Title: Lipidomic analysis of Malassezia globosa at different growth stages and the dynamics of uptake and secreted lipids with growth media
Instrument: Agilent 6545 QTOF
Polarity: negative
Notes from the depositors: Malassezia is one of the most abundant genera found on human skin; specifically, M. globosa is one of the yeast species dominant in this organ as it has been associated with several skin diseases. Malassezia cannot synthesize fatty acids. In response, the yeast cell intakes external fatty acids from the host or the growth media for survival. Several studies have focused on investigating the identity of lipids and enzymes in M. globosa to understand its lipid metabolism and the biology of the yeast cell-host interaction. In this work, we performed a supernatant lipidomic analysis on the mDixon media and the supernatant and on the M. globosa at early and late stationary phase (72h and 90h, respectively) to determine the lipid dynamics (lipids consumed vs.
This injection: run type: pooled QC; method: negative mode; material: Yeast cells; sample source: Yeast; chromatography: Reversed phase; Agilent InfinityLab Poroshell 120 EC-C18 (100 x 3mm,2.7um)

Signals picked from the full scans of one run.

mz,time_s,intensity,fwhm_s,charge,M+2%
132.013,794,2.1e3,12,-,-
1032.243,794,1.7e3,5,-,-
979.228,794,1.2e3,5,1,71
935.240,795,1.7e3,5,1,62
1035.238,795,3.0e3,4,-,-
1048.239,795,1.2e3,4,-,-
1049.236,795,1.8e3,4,-,-
473.402,795,1.8e3,5,1,-
1034.242,796,2.4e3,4,-,-
231.012,796,1.2e3,20,-,-
960.240,799,1.3e3,6,1,-
143.901,799,2.1e3,5,-,-
958.243,799,1.1e3,5,-,-
189.022,800,1.2e3,6,-,-
255.234,800,1.0e3,9,-,-
959.240,801,1.8e3,6,-,-
104.021,801,1.1e3,12,-,-
1050.253,801,1.3e3,4,-,-
1043.246,801,1.3e3,3,-,-
224.030,801,1.2e3,5,-,-
314.080,802,2.0e3,4,-,-
1042.245,802,1.1e3,4,-,-
149.009,802,3.1e3,4,1,-
1051.251,802,2.7e3,5,1,96
1025.254,802,2.2e3,4,1,71
315.078,802,1.7e3,4,-,-
1067.247,802,1.6e3,3,1,85
1107.242,802,1.5e3,4,1,78
1015.227,802,1.2e3,3,1,82
1126.251,802,1.1e3,4,1,51
1120.259,802,2.3e3,4,-,-
1135.254,802,1.6e3,4,1,-
104.000,802,1.5e3,3,-,-
1165.262,802,1.3e3,5,1,73
1044.244,802,1.1e3,4,1,-
1137.254,803,2.7e3,4,1,78
1066.248,803,1.4e3,4,-,-
1179.253,803,1.2e3,5,1,84
1006.245,803,1.1e3,4,-,-
1125.255,803,1.5e3,4,-,-
103.002,804,1.8e3,9,-,-
168.836,804,1.1e3,7,-,-
461.311,805,1.5e3,20,-,-
207.011,805,1.3e3,3,-,-
202.999,805,1.1e3,4,-,-
159.022,805,1.3e3,9,-,-
128.002,806,1.1e3,7,-,-
133.010,807,2.0e3,5,-,-
206.014,807,1.0e3,4,-,-
517.326,811,1.2e3,4,-,-
220.027,811,1.1e3,3,-,-
149.004,812,1.3e3,7,-,-
249.021,812,1.7e3,17,-,-
116.026,813,1.2e3,4,-,-
146.012,815,1.9e3,3,-,-
134.865,815,2.0e3,4,-,-
142.924,815,1.2e3,3,-,-
182.989,816,1.1e3,10,-,-
235.022,817,1.3e3,4,-,-
231.012,820,1.2e3,18,-,-
119.025,821,1.1e3,9,-,-
128.999,821,1.5e3,12,-,-
955.973,822,1.7e3,3,-,-
247.025,823,1.2e3,12,-,-
190.019,823,1.4e3,4,-,-
262.039,824,1.1e3,2,-,-
247.060,824,1.2e3,2,-,-
745.140,825,2.6e3,5,1,29
109.041,826,1.2e3,7,-,-
915.215,827,2.6e3,4,1,59
914.216,827,1.1e3,7,-,-
125.900,827,1.1e3,5,-,-
918.214,828,1.0e3,6,-,-
582.513,828,2.2e3,5,1,-
218.032,829,1.3e3,2,-,-
217.035,829,1.1e3,8,-,-
219.028,831,1.2e3,7,-,-
1095.858,831,1.6e3,4,-,-
173.010,832,1.1e3,19,-,-
265.149,832,1.1e3,5,-,-
1007.900,834,1.4e3,6,1,-
105.018,834,1.5e3,3,-,-
234.027,834,1.3e3,7,-,-
186.007,835,2.0e3,12,-,-
192.016,835,1.1e3,10,-,-
182.989,837,1.5e3,2,-,-
159.023,838,1.0e3,17,-,-
232.013,839,2.1e3,20,-,-
1025.165,839,1.1e3,6,1,-
116.928,839,1.4e3,3,-,-
160.009,840,1.1e3,9,-,-
248.972,840,2.2e3,56,-,-
247.025,841,1.5e3,26,-,-
207.011,841,1.5e3,3,-,-
161.005,845,1.1e3,4,-,-
773.590,846,1.1e3,5,1,-
743.140,848,2.5e3,5,1,55
559.476,848,1.6e3,6,-,-
129.003,848,1.3e3,2,-,-
207.010,850,1.4e3,3,-,-
608.464,850,1.2e3,7,-,-
231.013,850,1.1e3,9,-,-
109.041,850,1.1e3,9,-,-
177.017,851,1.1e3,15,-,-
607.461,851,2.8e3,7,-,-
221.024,851,1.1e3,13,-,-
805.985,854,1.1e3,3,-,-
206.014,854,1.1e3,4,-,-
1025.163,854,2.1e3,5,-,-
1026.164,854,2.2e3,5,1,56
143.901,855,2.3e3,12,-,-
145.049,856,1.4e3,3,-,-
170.833,856,1.4e3,5,-,-
231.013,856,1.3e3,8,-,-
103.002,857,2.0e3,11,-,-
182.988,857,1.6e3,4,-,-
191.016,857,2.1e3,4,-,-
187.004,858,2.8e3,9,-,-
218.928,859,1.4e3,6,-,-
234.026,860,1.2e3,8,-,-
129.021,860,2.3e3,5,-,-
247.026,860,1.3e3,3,-,-
123.902,860,1.5e3,6,-,-
133.009,861,2.2e3,17,-,-
517.321,861,1.1e3,11,-,-
132.923,861,1.7e3,11,-,-
658.552,863,2.2e3,5,1,-
134.865,863,2.2e3,5,-,-
174.025,863,1.4e3,7,-,-
529.323,864,1.1e3,6,-,-
105.017,866,1.3e3,3,-,-
156.014,868,1.3e3,6,-,-
249.021,868,1.7e3,4,-,-
429.304,869,1.0e3,18,-,-
417.323,870,1.8e3,13,-,-
125.900,871,1.3e3,4,-,-
875.147,871,2.0e3,4,1,87
1107.259,872,2.8e3,5,1,-
1011.259,872,2.3e3,4,-,-
1111.254,872,1.2e3,4,-,-
167.038,872,1.5e3,3,-,-
1139.268,872,1.2e3,4,-,-
1106.262,873,2.0e3,5,-,-
1053.250,873,1.7e3,5,1,-
1161.269,873,1.2e3,4,1,-
337.207,873,1.1e3,4,-,-
1154.264,873,1.1e3,4,-,-
1122.259,873,1.1e3,5,-,-
1078.250,873,3.2e3,5,-,-
1009.260,873,2.5e3,4,1,-
1124.267,873,2.1e3,6,-,-
1194.278,873,2.0e3,5,-,-
1091.244,873,1.2e3,4,1,81
1012.257,873,1.2e3,4,1,39
1100.274,873,2.8e3,4,1,65
149.009,873,2.6e3,5,-,-
1211.273,873,2.4e3,5,1,99
1141.265,873,2.2e3,5,1,61
1116.263,873,1.9e3,4,-,-
314.080,873,1.9e3,3,-,-
1140.269,873,1.8e3,4,-,-
1123.261,873,1.7e3,5,-,-
1185.270,873,1.4e3,5,1,77
1182.265,873,1.4e3,5,-,-
1117.263,874,2.3e3,4,1,60
1099.273,874,2.2e3,4,-,-
1209.274,874,1.6e3,4,1,-
1181.263,874,1.2e3,5,-,-
387.099,874,1.1e3,3,-,-
297.048,874,1.3e3,4,-,-
1090.246,874,1.3e3,4,-,-
1155.267,874,1.2e3,4,1,-
1238.279,874,1.1e3,4,1,-
1055.252,874,1.1e3,5,-,-
1199.271,874,2.1e3,4,1,51
1183.265,874,1.7e3,5,1,-
139.007,875,1.3e3,9,-,-
149.005,879,1.2e3,11,-,-
1034.260,879,2.0e3,5,1,41
1033.259,880,1.5e3,6,-,-
1049.199,880,1.1e3,4,1,-
129.021,881,2.3e3,4,-,-
207.010,881,1.1e3,10,-,-
517.322,883,1.1e3,18,-,-
982.990,885,3.0e3,31,-,-
193.012,885,1.4e3,3,-,-
207.011,886,1.6e3,4,-,-
247.025,887,1.3e3,13,-,-
245.029,888,1.1e3,4,-,-
128.998,889,1.4e3,9,-,-
246.065,889,1.2e3,6,-,-
148.008,889,1.2e3,3,-,-
129.002,889,1.2e3,4,-,-
132.868,890,1.8e3,12,-,-
116.928,891,1.3e3,9,-,-
105.017,892,1.4e3,5,-,-
219.048,892,1.3e3,1,-,-
876.148,892,1.5e3,6,1,-
112.007,892,1.4e3,9,-,-
875.147,893,1.5e3,7,-,-
116.025,893,1.1e3,4,-,-
145.049,896,1.1e3,13,-,-
123.901,896,1.3e3,2,-,-
104.997,900,2.1e3,14,-,-
148.008,901,1.4e3,4,-,-
234.027,904,1.7e3,9,-,-
219.029,905,1.4e3,2,-,-
175.021,905,1.9e3,23,-,-
161.004,906,1.8e3,2,-,-
147.009,907,2.8e3,12,-,-
113.003,907,2.4e3,13,-,-
451.294,907,1.8e3,11,-,-
988.235,907,1.1e3,5,-,-
217.035,907,1.1e3,5,-,-
337.207,907,1.1e3,16,-,-
1019.242,907,1.1e3,4,-,-
989.232,908,2.9e3,5,1,69
248.025,908,1.8e3,13,-,-
128.999,908,1.7e3,10,-,-
1017.246,908,1.1e3,3,-,-
230.015,908,1.1e3,7,-,-
116.026,908,1.1e3,13,-,-
293.179,908,2.1e3,10,-,-
729.617,908,1.7e3,8,1,-
443.351,908,1.2e3,9,1,-
112.007,908,1.5e3,15,-,-
992.234,908,1.4e3,4,1,-
155.018,908,1.3e3,7,-,-
231.012,908,1.3e3,10,-,-
417.323,909,2.0e3,8,-,-
247.026,909,1.9e3,4,-,-
501.308,909,1.1e3,11,-,-
1027.868,909,1.0e3,10,1,-
186.007,909,2.0e3,18,-,-
529.323,909,1.2e3,6,-,-
745.612,910,2.4e3,12,1,26
232.013,910,2.0e3,35,-,-
132.013,910,1.8e3,4,-,-
339.201,910,2.5e3,10,-,-
187.004,910,2.5e3,33,-,-
107.025,910,1.2e3,6,-,-
233.009,910,2.9e3,10,-,-
559.329,910,1.5e3,27,-,-
186.957,910,1.0e3,7,-,-
103.002,911,2.7e3,5,-,-
156.014,911,2.0e3,5,-,-
325.185,912,3.2e3,9,1,-
471.382,912,1.3e3,6,-,-
561.491,912,1.3e3,6,-,-
1175.779,912,1.1e3,8,1,-
160.008,912,1.2e3,8,-,-
177.002,912,1.1e3,9,-,-
161.005,912,1.0e3,9,-,-
558.333,913,1.6e3,10,-,-
173.010,913,1.2e3,8,-,-
415.321,913,1.1e3,19,-,-
220.013,913,1.1e3,3,-,-
139.007,913,1.5e3,11,-,-
265.150,913,1.2e3,5,-,-
1027.162,913,1.7e3,11,1,-
176.020,913,1.0e3,16,-,-
218.928,914,1.6e3,2,-,-
128.002,914,1.4e3,2,-,-
1025.163,914,2.0e3,9,-,-
529.321,914,1.1e3,5,-,-
174.007,915,3.2e3,63,-,-
461.331,915,1.3e3,4,-,-
142.924,915,1.2e3,3,-,-
146.012,916,2.0e3,10,-,-
1026.164,916,2.0e3,10,-,-
201.023,917,2.4e3,5,-,-
177.017,917,1.3e3,9,-,-
247.024,918,2.1e3,7,-,-
246.026,918,1.5e3,12,-,-
218.032,918,1.7e3,8,-,-
1025.168,919,1.2e3,3,-,-
231.013,919,1.1e3,16,-,-
262.039,919,1.0e3,8,-,-
233.029,919,1.1e3,20,-,-
219.049,920,1.4e3,5,-,-
170.833,921,1.4e3,5,-,-
235.023,922,1.4e3,2,-,-
220.028,924,1.2e3,4,-,-
134.894,925,1.1e3,3,-,-
173.010,927,1.3e3,3,-,-
249.022,928,1.8e3,15,-,-
725.488,928,1.1e3,2,-,-
102.005,929,1.3e3,2,-,-
116.929,929,1.0e3,9,-,-
206.015,931,1.3e3,10,-,-
218.014,931,1.2e3,3,-,-
132.013,931,2.0e3,4,-,-
250.022,932,1.1e3,3,-,-
190.019,933,1.6e3,7,-,-
191.016,933,1.5e3,5,-,-
128.002,933,1.1e3,3,-,-
219.049,934,1.3e3,4,-,-
161.005,935,1.3e3,3,-,-
1030.191,936,1.4e3,5,1,49
201.056,936,1.1e3,5,-,-
1028.192,936,1.3e3,5,-,-
967.198,937,1.1e3,4,-,-
876.148,937,3.0e3,5,-,-
877.145,937,3.0e3,5,1,38
1029.191,937,1.3e3,4,-,-
875.147,938,3.2e3,5,-,-
1255.280,939,1.5e3,5,-,-
1283.293,939,1.3e3,4,-,-
297.048,939,1.3e3,4,-,-
149.008,939,1.8e3,5,-,-
1268.296,939,1.8e3,5,-,-
1273.291,939,1.7e3,5,1,71
166.041,939,1.6e3,3,-,-
1258.285,939,1.5e3,5,1,85
1198.293,939,1.5e3,4,-,-
1313.299,939,1.3e3,5,1,72
1165.261,939,1.3e3,3,1,71
1299.287,939,1.1e3,5,1,85
1285.291,940,2.9e3,5,1,-
1192.283,940,2.2e3,4,1,40
1190.282,940,1.5e3,4,1,-
1328.291,940,1.3e3,4,1,70
1215.285,940,1.9e3,5,1,86
1173.291,940,1.8e3,3,1,104
1213.286,940,1.2e3,5,1,-
1284.293,940,1.8e3,4,-,-
415.322,940,1.1e3,16,-,-
1316.294,940,1.1e3,4,-,-
1312.301,940,1.1e3,5,-,-
1256.280,941,1.6e3,5,1,-
192.015,941,1.3e3,2,-,-
125.899,941,1.1e3,8,-,-
1152.269,945,3.3e3,5,-,-
1141.267,945,1.6e3,4,1,-
1127.270,945,1.3e3,4,-,-
235.023,945,1.3e3,2,-,-
1180.282,945,1.3e3,5,-,-
1182.278,945,2.7e3,4,1,60
1084.279,945,2.3e3,4,1,51
1083.279,945,1.7e3,4,-,-
1151.270,945,1.1e3,5,-,-
1197.275,946,1.5e3,5,-,-
1139.268,946,1.5e3,3,1,-
1128.270,946,1.5e3,5,1,53
1181.278,946,2.6e3,5,-,-
1185.276,946,1.4e3,5,-,-
129.021,948,2.1e3,7,-,-
220.028,948,1.1e3,9,-,-
1123.218,949,1.1e3,5,1,87
134.894,949,1.2e3,2,-,-
104.001,949,1.6e3,2,-,-
160.009,950,1.2e3,4,-,-
657.395,951,2.1e3,7,1,-
246.065,951,1.5e3,10,-,-
129.003,951,1.1e3,6,-,-
202.997,952,2.9e3,2,-,-
202.001,952,2.4e3,2,-,-
168.836,953,1.3e3,9,-,-
162.007,953,1.1e3,4,-,-
1107.277,953,1.3e3,4,1,73
490.319,956,1.1e3,9,-,-
161.004,957,1.1e3,4,-,-
246.027,958,1.2e3,5,-,-
134.865,959,1.5e3,12,-,-
247.023,960,1.4e3,4,-,-
245.029,960,1.1e3,2,-,-
104.021,961,1.1e3,2,-,-
532.320,961,1.2e3,21,-,-
247.025,962,1.3e3,12,-,-
172.830,962,1.1e3,11,-,-
129.003,963,1.1e3,7,-,-
142.925,964,1.2e3,5,-,-
134.895,965,1.0e3,7,-,-
558.332,967,1.5e3,27,-,-
177.017,967,1.2e3,4,-,-
529.323,967,1.2e3,27,-,-
503.323,967,1.0e3,5,-,-
155.017,967,1.2e3,2,-,-
163.004,967,1.1e3,4,-,-
219.049,967,1.9e3,2,-,-
182.988,969,1.4e3,2,-,-
116.928,969,1.2e3,2,-,-
109.041,970,1.1e3,7,-,-
118.996,971,1.1e3,3,-,-
149.004,971,1.6e3,7,-,-
613.522,972,1.2e3,5,-,-
501.325,973,1.1e3,2,-,-
116.026,975,1.2e3,3,-,-
247.025,975,1.1e3,5,-,-
219.049,977,1.4e3,12,-,-
247.062,977,1.4e3,5,-,-
177.002,977,1.3e3,7,-,-
1218.137,978,1.6e3,7,-,-
182.989,978,1.1e3,14,-,-
1219.135,979,1.7e3,7,-,-
174.025,979,1.7e3,3,-,-
128.999,980,1.5e3,12,-,-
1066.252,980,1.1e3,5,1,-
1220.134,980,1.4e3,8,-,-
175.873,980,1.3e3,4,-,-
